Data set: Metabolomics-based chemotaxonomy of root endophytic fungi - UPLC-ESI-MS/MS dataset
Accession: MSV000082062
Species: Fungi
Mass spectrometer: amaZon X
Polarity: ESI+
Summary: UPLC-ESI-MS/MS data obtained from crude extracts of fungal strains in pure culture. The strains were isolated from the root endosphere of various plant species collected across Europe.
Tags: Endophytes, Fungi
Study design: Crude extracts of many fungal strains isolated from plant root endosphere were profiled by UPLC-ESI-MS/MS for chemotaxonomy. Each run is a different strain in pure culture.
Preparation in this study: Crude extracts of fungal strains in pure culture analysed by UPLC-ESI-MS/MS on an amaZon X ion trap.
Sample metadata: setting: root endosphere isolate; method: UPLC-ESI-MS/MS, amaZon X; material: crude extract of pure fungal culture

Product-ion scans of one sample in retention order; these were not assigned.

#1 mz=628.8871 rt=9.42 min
main peaks, over 10% at m/z 274.0792	275.1141	292.1209	338.1765	356.1917	425.2923	524.2460	582.2327	609.2756	610.2443	611.2307	612.2287	613.2153.
other peaks, up to 10% at m/z 185.0941	209.2530	339.2164	522.2582	601.2556.

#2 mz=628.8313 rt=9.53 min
main peaks, over 10% at m/z 274.0997	275.0909	292.0812	310.2261	338.2351	356.2400	425.2339	522.2279	582.2351	609.2820	610.2377	611.2083	612.2190.
other peaks, up to 10% at m/z 185.0509	290.1302	496.2411	601.2628	613.2043.

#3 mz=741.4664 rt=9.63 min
main peaks, over 10% at m/z 659.0821	677.0246	677.9962.
other peaks, up to 10% at m/z 233.1838	312.1436	411.1969	429.1645	430.1897	493.1042	494.0726	660.0282	675.8108	696.1875	704.7570	721.3795	722.2611	723.2330	724.2853.

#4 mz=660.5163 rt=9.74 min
main peaks, over 10% at m/z 287.0098	356.2520	614.1770	642.2147	643.1678.
other peaks, up to 10% at m/z 257.0085	287.9342	304.9904	338.2595	357.2981	568.2241	596.2281	597.2017	615.2568	624.1603	625.1639	641.4174	644.1807.

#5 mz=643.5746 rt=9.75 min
main peaks, over 10% at m/z 288.0494	599.2732	625.2372	626.1865.
other peaks, up to 10% at m/z 226.1660	289.0176	306.0377	338.2332	356.2431	425.2811	443.3220	482.2691	494.2623	597.2668	598.2377	600.1724	615.2700	627.2141.

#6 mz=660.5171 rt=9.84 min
main peaks, over 10% at m/z 287.0491	356.2237	614.2029	641.2573	642.1800	643.1685.
other peaks, up to 10% at m/z 259.0549	288.0766	305.0532	310.2676	338.2188	357.2440	365.1281	596.2009	597.1943	615.2126	624.1696	644.2007.

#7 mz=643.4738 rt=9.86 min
main peaks, over 10% at m/z 288.0801	599.2493	600.2957	625.2222	626.2469	627.2310.
other peaks, up to 10% at m/z 226.2291	288.9958	292.1405	306.1013	338.2152	339.2907	425.2215	482.2137	494.2449	553.2288	601.1963	615.2711.

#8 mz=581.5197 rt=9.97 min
main peaks, over 10% at m/z 199.1132	215.0625	227.1473	243.0673	257.1145	259.0811	271.0786	273.0931	303.1824	315.0986	331.1080	332.1635	347.1891	375.1729	469.2002	470.2094	509.2183	563.3840.

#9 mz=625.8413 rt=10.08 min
main peaks, over 10% at m/z 290.0553	338.2395	522.2762	536.2416	582.2097	583.3229	609.2803	610.2136.
other peaks, up to 10% at m/z 185.1053	243.0745	272.1103	273.0303	356.1828	443.2322	482.2483	513.1659	599.1902	607.2445.

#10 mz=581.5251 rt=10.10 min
main peaks, over 10% at m/z 199.0975	243.1277	294.0130	331.1774	339.2723	347.2701	375.1464	469.1751	494.3469	509.1985	510.2424	535.1465	562.1834	563.0253	563.4301	564.1982	565.3129	570.6432.

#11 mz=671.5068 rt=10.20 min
main peaks, over 10% at m/z 288.0496	627.2733	628.2924	653.2688	654.2436.
other peaks, up to 10% at m/z 254.2380	289.0703	306.0461	366.2031	367.2109	384.3001	453.2955	510.3379	522.2937	523.3347	643.3400	655.2700	669.3262.

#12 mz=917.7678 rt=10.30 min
main peaks, over 10% at m/z 561.1924	579.1660	580.1328	899.3916.
other peaks, up to 10% at m/z 510.2698	544.1721	562.2039	900.3733.

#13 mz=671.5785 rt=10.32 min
main peaks, over 10% at m/z 287.9981	306.0289	627.2483	628.3044	653.2700	654.2834.
other peaks, up to 10% at m/z 268.0947	307.1664	366.2743	453.2531	454.2406	471.2751	486.1717	522.2366	554.2857	566.2004	643.3726	655.2762.

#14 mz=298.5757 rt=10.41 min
main peaks, over 10% at m/z 114.0743	143.1158	243.1469	257.1463	267.2065	279.1769.
other peaks, up to 10% at m/z 241.1979.

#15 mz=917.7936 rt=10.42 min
main peaks, over 10% at m/z 561.1742	579.1633	580.1554	899.3882	900.3962.
other peaks, up to 10% at m/z 510.1915	543.1800	544.0785	562.2107	683.3147	882.3583	883.3604	891.6733	897.1948	901.4499.

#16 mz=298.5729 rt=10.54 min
main peaks, over 10% at m/z 109.1384	140.9905	169.0218	171.0018	185.9886	188.1155	198.9608	253.2716	256.9281	261.3066	269.0833	278.8029	279.1581	280.0600	280.2579	281.1278	287.8344.
other peaks, up to 10% at m/z 221.1412.

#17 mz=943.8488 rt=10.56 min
main peaks, over 10% at m/z 561.1407	579.1359	580.1265	925.4184.
other peaks, up to 10% at m/z 510.0999	516.2012	562.1512	709.3379	926.4362.

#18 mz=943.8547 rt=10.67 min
main peaks, over 10% at m/z 561.1586	562.1644	579.1512	580.1417	925.4359.
other peaks, up to 10% at m/z 510.2405	533.1631	543.1783	924.4435	926.4216	941.3577.

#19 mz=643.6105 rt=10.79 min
main peaks, over 10% at m/z 288.0847	599.2867	600.2836	624.4191	625.2427	626.2154	627.2117.
other peaks, up to 10% at m/z 306.0567	306.9929	338.1793	356.2082	425.2151	459.2385	482.2904	494.3064	538.2144	597.1742	615.3404.

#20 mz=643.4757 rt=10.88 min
main peaks, over 10% at m/z 288.0922	599.2399	625.2341	626.2321.
other peaks, up to 10% at m/z 270.0085	289.1105	306.1062	338.2310	356.2441	425.1927	459.1689	482.2495	494.2937	597.1750	600.2671	615.2725	624.3764	627.2706.

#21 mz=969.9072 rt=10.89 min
main peaks, over 10% at m/z 561.1797	579.1664	580.1666	951.4380.
other peaks, up to 10% at m/z 510.1457	533.2221	543.1539	544.1770	562.1833	952.4475	966.4200.

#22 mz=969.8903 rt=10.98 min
main peaks, over 10% at m/z 561.1730	579.1501	580.1345	951.4485	952.4501.
other peaks, up to 10% at m/z 510.2331	543.1073	562.1945	717.5108	735.3902	925.1482	949.4605	950.3925	951.0712	964.3642	965.4786	966.3757	967.4234.

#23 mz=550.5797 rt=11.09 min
main peaks, over 10% at m/z 236.0692	237.0922	238.1106	294.1089.
other peaks, up to 10% at m/z 296.3655	366.1157	393.1933	421.6787	436.9116	439.2538	450.1074	455.1800	489.4537	501.0804	504.3378	507.8975	531.1932	532.3237.

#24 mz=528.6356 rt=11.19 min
main peaks, over 10% at m/z 273.0959	510.3599	511.3386.
other peaks, up to 10% at m/z 154.0768	171.0672	172.1010	255.1265	274.0589	411.3295	428.1470	429.1872	482.2746	483.3391	486.2461	500.5367	501.3873	509.2824	512.3031.

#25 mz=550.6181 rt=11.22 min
main peaks, over 10% at m/z 236.0882	237.0750	294.1691	381.2195	393.1893	439.3320	451.1267	485.1730	492.2953	500.1716	500.6510	503.2750	526.1256	527.6542	528.5939	531.2094	532.0698	533.3002.

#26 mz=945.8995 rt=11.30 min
main peaks, over 10% at m/z 561.1648	579.1508	580.1583	927.4289.
other peaks, up to 10% at m/z 510.1969	543.1385	562.1793	928.4428.

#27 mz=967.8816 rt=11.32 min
main peaks, over 10% at m/z 454.1344	532.1880	601.1396	602.1479	774.4119	802.4125	803.4216	820.4116	821.3773	822.3806	937.4700	938.4290	949.4429	950.4522	951.4854.
other peaks, up to 10% at m/z 687.4410	715.3228	952.4399.

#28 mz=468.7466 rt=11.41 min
main peaks, over 10% at m/z 311.3181	368.3662	369.3491.
other peaks, up to 10% at m/z 312.2742	328.3033	329.3708	370.4122	394.3813	412.3610.

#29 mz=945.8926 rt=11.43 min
main peaks, over 10% at m/z 561.1810	579.1451	580.1039	927.4783.
other peaks, up to 10% at m/z 510.1533	543.2169	544.1440	562.1935	928.4874.

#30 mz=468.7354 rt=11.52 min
main peaks, over 10% at m/z 311.3058	368.3438	369.3554.
other peaks, up to 10% at m/z 312.2947	313.3707	328.3012	329.3206	370.3768	394.3525	412.3059	413.3988	449.3296	451.2745.

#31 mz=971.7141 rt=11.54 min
main peaks, over 10% at m/z 561.1656	579.1464	580.1275	953.4605.
other peaks, up to 10% at m/z 510.0882	516.2535	533.1305	543.2284	544.1676	562.1487	737.3921	936.4845	954.4554	968.4542	969.5103.

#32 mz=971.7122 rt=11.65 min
main peaks, over 10% at m/z 561.1656	579.1581	953.4337	968.4744	969.4739.
other peaks, up to 10% at m/z 396.1705	510.2217	543.1483	562.1641	580.1367	683.2042	737.3934	822.2730	925.5797	950.6049	951.4328	952.4111	954.4984.

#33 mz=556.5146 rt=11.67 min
main peaks, over 10% at m/z 270.1986	371.1557	412.2592	429.2360	454.4346	455.4101	493.0768	510.0883	510.9936	537.1473	538.3165	539.3309.
other peaks, up to 10% at m/z 411.3341	413.1916	429.4295	483.1649	534.4883	540.1429.

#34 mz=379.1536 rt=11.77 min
main peaks, over 10% at m/z 145.1272	157.0663	159.1197	171.1028	185.1278	195.0412	199.0998	213.1322	239.1446	253.2351	254.1931	255.1615	281.1852	283.2014	293.1559	295.2068	309.2098	310.2700.

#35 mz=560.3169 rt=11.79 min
main peaks, over 10% at m/z 381.2765	383.2152	391.2502	393.2552	401.3069	409.2438	410.3153	427.2634	428.2723	516.2738	542.3029	543.2563.
other peaks, up to 10% at m/z 267.1689	348.2822	349.3035	365.3329	392.2836	399.2759.

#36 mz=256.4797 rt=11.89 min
main peaks, over 10% at m/z 102.1386	116.1411	121.1293	158.1693	173.1274	187.1330	214.1919.
other peaks, up to 10% at m/z 111.1023	119.0841	130.0128	149.1900	163.1953	172.1747	186.0589	200.2498	233.8252	237.0341	238.0960.

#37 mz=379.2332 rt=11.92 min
main peaks, over 10% at m/z 159.0292	171.0754	185.1755	195.0958	253.1816	267.2761	279.2499	293.1622	294.1943	295.2030	298.2021	332.1653	333.2050	359.1920	360.2775	361.2444	362.3073	377.4337.

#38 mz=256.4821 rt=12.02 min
main peaks, over 10% at m/z 102.1110	109.1167	159.1507	171.1113	186.1645	219.2249	220.1847	233.8237	237.1821	238.2698.
other peaks, up to 10% at m/z 100.0999	107.0925	111.1402	121.1481	145.1473	153.1284	199.1296	201.1643.

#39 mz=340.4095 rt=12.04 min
main peaks, over 10% at m/z 102.0709	283.1082	312.1654	322.1686.
other peaks, up to 10% at m/z 112.9948	125.1247	157.1780	175.0842	245.1365	267.2717	275.2748	279.1856	285.3320	293.2411	303.2406	311.6790	321.2589	326.0478.

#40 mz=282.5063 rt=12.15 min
main peaks, over 10% at m/z 135.1647	149.1504	163.1768	247.2255	248.2419	265.1912.
other peaks, up to 10% at m/z 121.1589	125.1545	137.1560	139.1695	156.1392	165.1779	177.1656	181.1017	191.1577	195.1034	226.1764	266.2443.

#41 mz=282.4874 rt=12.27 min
main peaks, over 10% at m/z 135.1138	149.1118	247.2262	265.2601.
other peaks, up to 10% at m/z 114.1488	125.1591	128.1452	137.1728	142.1327	156.1318	163.1484	165.1789	177.1089	191.1934	198.1637	205.2337	248.2521	266.2189.

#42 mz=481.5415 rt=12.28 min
main peaks, over 10% at m/z 310.1021	355.1813	356.1855	407.1306	409.2210	453.3719	463.2068.
other peaks, up to 10% at m/z 239.0697	357.0749	378.2556	408.3014	436.3851	440.2602	462.1720	464.2309	465.1785	465.4310	479.7947.

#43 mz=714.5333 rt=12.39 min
main peaks, over 10% at m/z 640.3470	641.3583	666.4094	694.3448	695.3986	696.3506	697.3774	712.4200.
other peaks, up to 10% at m/z 334.0821	383.1835	385.1288	667.4146	668.0742	669.3506	678.3386	685.3962	694.6119	713.0142.

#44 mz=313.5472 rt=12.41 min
main peaks, over 10% at m/z 123.0663	137.1435	194.8969	198.0671	201.0218	212.1771	227.0304	229.1234	230.9582	239.1857	243.1446	252.0301	257.2550	259.2093	260.1156	286.1044	294.1373	296.2436.

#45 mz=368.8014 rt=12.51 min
main peaks, over 10% at m/z 149.0219	150.9595	177.1463	185.1467	230.1157	251.3022	260.1787	266.9908	284.2405	287.0218	320.1154	324.3360	325.3343	326.9910	328.3344	339.1464	348.9905	350.2093.

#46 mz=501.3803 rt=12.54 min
main peaks, over 10% at m/z 247.0383	305.1640	387.1535	429.2645	439.3558	443.2680	456.3087	457.3211	458.3286	459.0922	464.2438	481.0756	482.3441	483.3007	483.9747	484.3184	485.0499	490.1848.

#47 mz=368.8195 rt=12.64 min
main peaks, over 10% at m/z 175.0220	200.0531	259.1586	267.1401	293.1781	297.1468	299.1780	307.1736	324.3864	326.1064	327.0183	348.3030	348.9601	349.9606	350.1943	351.2397	352.0527	358.0844.

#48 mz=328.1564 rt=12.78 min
main peaks, over 10% at m/z 108.1317	117.0773	129.1132	131.1171	143.1324	145.1071	147.1727	157.1181	158.1279	171.1564	185.1172	186.1775	199.0898	200.1157	223.1252	299.2401	300.1085	309.0877.

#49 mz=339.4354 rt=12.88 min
main peaks, over 10% at m/z 255.1871	303.3425	304.2870	321.2951	322.2581.
other peaks, up to 10% at m/z 139.1739	163.1429	167.1501	171.1278	177.1723	195.1415	199.1771	213.1583	223.2108	227.2473	241.2252	269.1899	283.2288.

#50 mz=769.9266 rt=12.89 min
main peaks, over 10% at m/z 214.0847	265.0969	279.1107	281.0265	295.2335	309.1226	311.1410	323.2031	325.0849	327.0174	413.2778	515.1995	655.3610	699.3522	723.0504	750.3555	752.3846	768.2423.

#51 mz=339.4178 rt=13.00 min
main peaks, over 10% at m/z 269.1642	303.1162	303.3226	321.2908.
other peaks, up to 10% at m/z 109.0230	140.8658	143.1748	164.0827	181.0949	181.9904	191.2093	211.0256	223.9907	253.9592	255.2774	289.3343	298.1508	320.0682.

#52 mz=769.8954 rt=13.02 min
main peaks, over 10% at m/z 437.1780	471.0746	489.2706	513.3079	515.3673	527.4536	597.4066	599.3727	625.3061	655.3291	722.3467	746.7593	749.4313	750.4963	751.3237	751.8830	752.5197	767.4896.

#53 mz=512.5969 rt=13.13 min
main peaks, over 10% at m/z 228.2677	256.2816	257.2386	283.2431	284.2821	311.3066	327.1613	458.0884	494.3970	495.2724.
other peaks, up to 10% at m/z 186.1937	270.2360	312.3092	475.3145	493.2622	496.3192	502.1973	504.6823.

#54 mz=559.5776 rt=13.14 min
main peaks, over 10% at m/z 303.2175	344.9375	439.2933	445.2931	499.3643	502.3509	514.3260	515.2984	517.2333	523.2518	525.3977	540.3739	541.1050	541.5131	542.3386	543.4178	549.2581	551.2169.

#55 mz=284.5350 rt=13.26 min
main peaks, over 10% at m/z 102.1407	116.1481	164.1469	186.1492	187.1175	199.1627	211.1427	227.0643	228.2646	239.2342	241.8387	243.8582	247.0469	248.1683	261.7760	265.0711	266.1968	268.2541.

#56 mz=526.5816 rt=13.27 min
main peaks, over 10% at m/z 270.2735	271.2907	283.2854	327.1436	507.2721	510.3787.
other peaks, up to 10% at m/z 255.2250	256.2498	284.2321	297.2066	298.2766	429.9112	485.2528	508.1148	508.3571	509.1555	509.3978	515.1593.

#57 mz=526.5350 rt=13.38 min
main peaks, over 10% at m/z 270.2498	271.3106	283.2661	284.2823	327.1605	328.1722	426.2518	481.2619	507.2908	508.3615	508.9359	509.3319	510.3741.
other peaks, up to 10% at m/z 256.3078	298.2129	339.1472	465.1692	492.3578.

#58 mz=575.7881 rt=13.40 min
main peaks, over 10% at m/z 165.1697	237.0817	264.1677	265.2549	277.1964	295.3020	445.2382	446.2177	447.2927	455.2293	517.3444	528.2596	539.2699	556.3262	557.3418	558.3242	559.3223	573.3109.

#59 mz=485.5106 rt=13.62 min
main peaks, over 10% at m/z 243.1223	255.1822	261.1570	283.1903	293.0853	331.0843	357.0844	392.8348	396.3657	423.9605	427.3984	441.1491	466.3820	468.0965	469.2379	475.2414	477.8657	483.3845.

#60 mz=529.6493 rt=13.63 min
main peaks, over 10% at m/z 175.1024	198.9279	227.1485	398.3051	415.1469	430.3344	448.0926	448.2858	449.2449	450.1148	465.2555	471.2908	483.3512	485.3676	493.2220	511.2990	513.2587	515.5288.

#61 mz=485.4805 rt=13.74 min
main peaks, over 10% at m/z 228.0253	255.1707	256.0895	283.2535	305.1066	313.2424	327.1804	439.2164	439.6714	440.2709	441.1186	443.2721	457.4015	462.7757	466.4437	467.3102	468.2705	469.0967.

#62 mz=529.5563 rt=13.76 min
main peaks, over 10% at m/z 270.2386	271.1781	273.0447	399.0862	448.2681	449.2426	465.2433	473.3030	483.1738	484.2487	485.2852	493.2879	495.3254	510.2683	510.5097	511.2457	512.3464	513.3729.

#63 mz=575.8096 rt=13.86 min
main peaks, over 10% at m/z 221.1723	237.1579	247.1895	265.2161	295.3693	297.2689	321.2451	396.1800	413.3490	447.2546	529.3499	530.3828	531.2180	548.3645	556.2415	557.1658	558.1967	559.3485.

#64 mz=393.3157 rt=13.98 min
main peaks, over 10% at m/z 113.1507	149.0407	167.0636	279.0624	281.1583.
other peaks, up to 10% at m/z 150.0290	260.0198	260.7992	261.0632	267.2621	272.1157	280.0946	282.1087	282.3034	365.2141	373.2931	375.0284	375.3562.

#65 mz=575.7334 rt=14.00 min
main peaks, over 10% at m/z 237.1648	247.2908	265.2484	295.3222	321.1515	339.2340	429.1929	447.2566	473.2110	474.1346	501.4718	507.3516	556.2951	557.4171	558.4362	559.1993	571.3843	573.3795.

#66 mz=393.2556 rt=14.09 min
main peaks, over 10% at m/z 148.9978	150.0369	167.0254	260.9406	279.0701	281.1038.
other peaks, up to 10% at m/z 203.2126	237.0350	259.9340	262.0439	268.1204	279.9519	282.0906	333.3906	336.2407	347.2406	375.3043	377.2885.

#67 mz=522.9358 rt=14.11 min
main peaks, over 10% at m/z 270.3033	271.2805	298.3641	299.3465.
other peaks, up to 10% at m/z 268.3029	296.3575	330.7159	377.2405	393.2412	437.1902	481.9449	482.9144	503.3359	505.3348	506.6149.

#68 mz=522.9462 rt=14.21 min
main peaks, over 10% at m/z 270.3110	271.3373	477.2988.
other peaks, up to 10% at m/z 253.1903	296.1776	349.9913	351.1144	367.2040	395.1368	409.1365	431.0222	462.2848	463.1906	467.3886	482.0514	503.1873	504.9859	521.3309.

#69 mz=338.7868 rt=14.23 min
main peaks, over 10% at m/z 149.1284	303.2780	304.3006	321.3010	322.3478.
other peaks, up to 10% at m/z 109.1012	163.1339	177.1126	181.1382	191.1766	198.1539	206.2364	212.2473	226.2314	233.2037	240.1924	254.1756	282.2527.

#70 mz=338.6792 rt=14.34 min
main peaks, over 10% at m/z 177.1574	282.2227	303.2816	321.2787.
other peaks, up to 10% at m/z 127.0844	135.1628	149.1199	153.1787	163.1639	184.9693	190.9236	207.2137	224.0419	261.2432	268.2841	296.3266	320.2523	327.7040.

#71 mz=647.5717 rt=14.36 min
main peaks, over 10% at m/z 329.1562	347.1667	385.1952	441.2625	442.2583	527.3699	528.3480	591.2906	592.2986	645.4012.
other peaks, up to 10% at m/z 291.1353	337.1803	475.3105	481.1501	535.3107	603.4002	629.3104	631.3234.

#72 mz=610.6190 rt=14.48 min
main peaks, over 10% at m/z 355.0092	356.0092	356.9744.
other peaks, up to 10% at m/z 268.9029	270.0056	270.9487	284.9753	286.0168	286.9088	307.2774	370.9638	374.8550	483.3154	489.0172	535.3401	592.7031	593.2892	594.3833.

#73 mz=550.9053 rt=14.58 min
main peaks, over 10% at m/z 298.3617	299.3513	535.3184.
other peaks, up to 10% at m/z 227.1809	266.1780	296.3112	297.3082	379.2787	405.2718	421.2798	465.1892	488.6803	504.3230	505.1355	506.1107	523.8655	531.3591	534.4729.

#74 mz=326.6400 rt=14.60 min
main peaks, over 10% at m/z 186.1980	187.1852.
other peaks, up to 10% at m/z 184.1034	202.2413	239.2090	257.3036	258.9592	262.0218	263.2617	264.2946	274.2093	284.2957	289.2565	308.3148	313.1087	314.2252	315.1734	317.2010.
